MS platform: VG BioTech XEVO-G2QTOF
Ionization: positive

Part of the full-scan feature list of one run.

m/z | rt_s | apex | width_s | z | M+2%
706.169 | 161 | 8.1e2 | 2 | - | -
517.147 | 162 | 6.1e2 | 1 | - | -
129.016 | 162 | 3.5e2 | 1 | - | -
128.953 | 163 | 4.8e2 | 1 | - | -
706.172 | 163 | 3.4e2 | 2 | - | -
517.139 | 163 | 3.4e2 | 1 | - | -
169.047 | 163 | 3.9e2 | 0 | - | -
111.022 | 163 | 3.7e2 | 1 | - | -
288.118 | 164 | 3.4e2 | 1 | - | -
171.993 | 164 | 3.1e2 | 5 | - | -
448.194 | 164 | 8.0e2 | 3 | - | -
691.184 | 164 | 3.3e2 | 1 | - | -
515.124 | 164 | 6.5e2 | 2 | - | -
517.134 | 164 | 5.5e2 | 1 | - | -
707.170 | 164 | 4.0e2 | 1 | - | -
169.976 | 165 | 4.2e2 | 1 | - | -
707.199 | 165 | 4.6e2 | 1 | - | -
448.199 | 165 | 5.3e2 | 1 | - | -
158.003 | 165 | 4.9e2 | 3 | - | -
288.123 | 165 | 4.3e2 | 0 | - | -
171.993 | 165 | 4.1e2 | 1 | - | -
307.167 | 165 | 5.4e2 | 2 | - | -
186.150 | 166 | 4.3e2 | 2 | - | -
251.140 | 166 | 4.1e2 | 3 | - | -
517.143 | 166 | 5.3e2 | 2 | - | -
691.193 | 166 | 4.7e2 | 2 | - | -
692.190 | 166 | 3.7e2 | 1 | 1 | -
660.175 | 166 | 3.2e2 | 2 | - | -
169.976 | 166 | 4.3e2 | 1 | - | -
113.964 | 166 | 3.3e2 | 2 | - | -
707.194 | 166 | 5.9e2 | 0 | - | -
705.162 | 167 | 4.0e2 | 3 | 1 | -
129.018 | 167 | 4.5e2 | 2 | - | -
708.196 | 167 | 3.2e2 | 1 | - | -
710.208 | 167 | 5.1e2 | 1 | - | -
517.133 | 167 | 6.5e2 | 2 | - | -
691.180 | 167 | 4.6e2 | 2 | - | -
128.950 | 168 | 6.9e2 | 8 | - | -
355.100 | 168 | 4.3e2 | 3 | - | -
913.279 | 168 | 3.6e2 | 1 | - | -
